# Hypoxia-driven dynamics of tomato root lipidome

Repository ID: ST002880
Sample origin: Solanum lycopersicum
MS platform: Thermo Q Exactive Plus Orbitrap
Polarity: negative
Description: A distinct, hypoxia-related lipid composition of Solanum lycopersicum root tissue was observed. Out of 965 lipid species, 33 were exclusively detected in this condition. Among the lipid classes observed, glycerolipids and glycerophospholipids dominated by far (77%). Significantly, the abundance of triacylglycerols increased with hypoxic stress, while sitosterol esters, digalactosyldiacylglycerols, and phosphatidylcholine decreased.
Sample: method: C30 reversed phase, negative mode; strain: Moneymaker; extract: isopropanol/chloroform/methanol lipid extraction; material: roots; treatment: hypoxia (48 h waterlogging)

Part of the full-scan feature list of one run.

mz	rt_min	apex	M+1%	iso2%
112.980	21.37	1.7e5	-	-
127.039	21.37	5.7e4	-	-
976.737	21.42	8.8e4	-	-
815.627	21.42	6.2e4	-	-
158.990	21.43	9.6e4	-	-
113.023	21.45	2.2e5	-	-
740.641	21.45	1.4e5	52	-
854.618	21.45	9.9e4	62	19
977.741	21.45	5.7e4	-	-
113.925	21.47	2.9e5	-	-
808.628	21.47	1.4e5	49	23
698.630	21.47	7.5e4	45	-
127.039	21.47	5.6e4	-	-
112.945	21.49	1.7e5	-	-
134.893	21.50	2.7e5	-	-
214.909	21.52	5.4e4	-	-
113.023	21.54	2.0e5	-	-
916.709	21.54	1.2e5	-	-
158.990	21.54	1.0e5	-	-
112.980	21.55	1.8e5	-	-
112.981	21.55	1.8e5	-	-
156.980	21.56	4.7e5	-	-
134.893	21.56	3.7e5	-	-
113.925	21.56	3.7e5	-	-
149.936	21.56	3.6e5	-	-
810.555	21.56	8.7e4	-	-
127.039	21.56	6.4e4	-	-
158.969	21.56	6.1e4	-	-
136.890	21.57	1.1e5	-	-
727.621	21.57	9.0e4	45	-
236.930	21.57	6.3e4	-	-
160.917	21.58	2.3e5	-	-
117.918	21.58	2.2e5	-	-
664.623	21.58	8.5e4	58	-
145.926	21.58	7.4e4	-	-
822.614	21.58	5.7e4	-	-
113.023	21.60	1.9e5	-	-
825.610	21.61	4.8e5	34	-
146.921	21.61	1.3e5	-	-
700.602	21.61	5.6e4	48	-
130.928	21.63	1.4e5	-	-
113.925	21.64	3.9e5	-	-
117.918	21.64	2.3e5	-	-
131.914	21.65	1.5e5	-	-
134.920	21.65	8.3e4	-	-
917.712	21.65	8.0e4	-	-
869.651	21.65	7.9e4	63	-
128.034	21.65	6.4e4	-	-
158.967	21.65	6.3e4	-	-
158.981	21.65	6.2e4	-	-
158.910	21.65	5.6e4	-	-
317.006	21.65	5.6e4	-	-
112.946	21.67	1.7e5	-	-
898.654	21.67	9.7e4	56	-
127.039	21.67	7.1e4	-	-
113.022	21.69	7.8e4	-	-
112.980	21.70	1.5e5	-	-
113.987	21.73	4.9e5	-	-
227.981	21.73	6.9e4	-	-
881.651	21.74	3.1e5	49	20
728.642	21.74	6.6e4	-	-
112.980	21.76	1.6e5	-	-
134.893	21.77	2.7e5	-	-
259.900	21.77	7.2e4	-	-
102.930	21.77	6.4e4	-	-
156.980	21.78	5.0e5	-	-
113.925	21.78	3.5e5	-	-
149.936	21.78	3.4e5	-	-
258.901	21.78	3.1e5	-	-
271.016	21.78	1.5e5	-	-
197.962	21.78	1.2e5	-	-
294.950	21.78	1.1e5	-	-
261.914	21.78	1.1e5	-	-
127.039	21.78	7.2e4	-	-
194.929	21.78	5.6e4	-	-
158.981	21.78	5.5e4	-	-
142.928	21.79	2.7e5	-	-
200.858	21.79	1.3e5	-	-
336.855	21.79	7.5e4	-	-
113.023	21.80	1.8e5	-	-
112.945	21.83	2.0e5	-	-
334.854	21.83	6.2e4	-	-
854.619	21.84	6.5e4	71	23
257.908	21.85	5.6e4	-	-
800.617	21.86	3.2e5	53	-
808.628	21.86	1.5e5	50	13
740.641	21.86	1.0e5	48	-
112.980	21.87	1.9e5	-	-
248.960	21.89	4.2e5	6	-
231.931	21.89	2.1e5	-	-
112.980	21.89	2.0e5	-	-
127.039	21.89	6.9e4	-	-
112.946	21.93	1.7e5	-	-
180.972	21.95	9.4e4	-	-
113.023	21.97	2.3e5	-	-
112.944	21.99	1.4e5	-	-
117.935	22.01	3.9e5	-	-
112.981	22.01	1.9e5	-	-
112.980	22.02	2.1e5	-	-
103.039	22.02	1.3e5	-	-
158.990	22.02	1.1e5	-	-
113.925	22.03	2.6e5	-	-
112.946	22.04	1.7e5	-	-
113.023	22.09	2.1e5	-	-
121.028	22.09	1.7e5	-	-
826.632	22.09	5.5e4	65	35
117.935	22.10	5.3e5	-	-
895.667	22.10	9.3e4	-	-
585.525	22.14	1.6e5	43	-
134.893	22.15	2.3e5	-	-
113.023	22.17	1.9e5	-	-
112.980	22.17	1.9e5	-	-
694.636	22.17	1.7e5	47	16
112.989	22.17	1.3e5	-	-
112.990	22.17	7.0e4	-	-
158.968	22.17	6.5e4	-	-
113.987	22.18	5.2e5	-	-
121.028	22.18	1.7e5	-	-
134.920	22.18	8.8e4	-	-
159.893	22.18	8.3e4	-	-
188.887	22.18	7.1e4	-	-
930.725	22.18	6.9e4	42	26
115.959	22.18	6.1e4	-	-
137.034	22.20	5.5e4	-	-
113.925	22.21	4.0e5	-	-
112.945	22.21	1.5e5	-	-
190.887	22.21	1.1e5	-	-
333.856	22.21	6.5e4	-	-
115.879	22.21	5.8e4	-	-
222.878	22.22	3.5e5	-	-
258.901	22.22	3.5e5	-	-
142.928	22.22	3.3e5	-	-
220.877	22.22	2.6e5	-	-
216.879	22.22	2.5e5	-	-
213.910	22.22	2.3e5	12	-
219.878	22.22	2.3e5	-	-
101.932	22.22	2.1e5	-	-
131.914	22.22	1.7e5	13	-
224.880	22.22	1.5e5	-	-
200.858	22.22	1.4e5	-	-
218.877	22.22	1.4e5	-	-
221.878	22.22	1.3e5	-	-
210.916	22.22	1.2e5	-	-
162.892	22.22	1.2e5	-	-
294.950	22.22	1.2e5	-	-
336.855	22.22	9.9e4	12	40
118.935	22.22	9.0e4	-	-
259.901	22.22	8.8e4	-	-
184.889	22.22	7.5e4	12	59
160.891	22.22	7.4e4	-	-
156.894	22.22	6.9e4	-	-
288.865	22.22	6.1e4	-	-
127.039	22.22	6.1e4	-	-
160.934	22.22	5.7e4	-	-
317.006	22.22	5.7e4	-	-
214.909	22.22	5.6e4	-	-
115.924	22.22	5.6e4	-	-
134.893	22.24	3.6e5	-	-
117.918	22.24	2.9e5	-	-
114.933	22.24	2.9e5	-	-
838.630	22.24	2.5e5	56	19
160.917	22.24	2.3e5	-	-
130.928	22.24	1.8e5	-	-
146.921	22.24	1.4e5	-	-
136.890	22.24	1.2e5	-	-
134.920	22.24	8.5e4	-	-
187.888	22.24	8.2e4	-	-
334.855	22.24	7.6e4	-	-
115.915	22.24	6.4e4	-	-
330.857	22.24	6.2e4	-	-
724.646	22.25	4.1e5	44	13
792.633	22.25	1.7e5	53	15
144.916	22.25	5.6e4	-	-
116.920	22.28	5.0e5	-	-
158.990	22.29	7.2e4	-	-
113.023	22.30	1.6e5	-	-
228.905	22.32	1.4e5	-	-
113.987	22.40	2.4e5	-	-
860.661	22.40	9.3e4	20	-
898.699	22.40	6.7e4	57	27
883.667	22.41	2.2e5	59	20
113.023	22.43	9.7e4	-	-
113.023	22.48	1.0e5	-	-
112.944	22.48	6.6e4	-	-
112.980	22.49	8.5e4	-	-
112.980	22.55	1.1e5	-	-
158.990	22.56	7.5e4	-	-
113.987	22.57	4.1e5	-	-
712.646	22.57	2.4e5	53	14
637.556	22.57	6.0e4	57	13
113.023	22.59	1.9e5	-	-
113.925	22.60	2.0e5	-	-
780.633	22.60	9.1e4	52	14
146.922	22.62	1.0e5	-	-
117.935	22.65	5.2e5	-	-
112.945	22.65	1.5e5	-	-
158.967	22.67	5.7e4	-	-
112.980	22.68	1.7e5	-	-
113.925	22.69	3.5e5	-	-
231.931	22.69	1.4e5	-	-
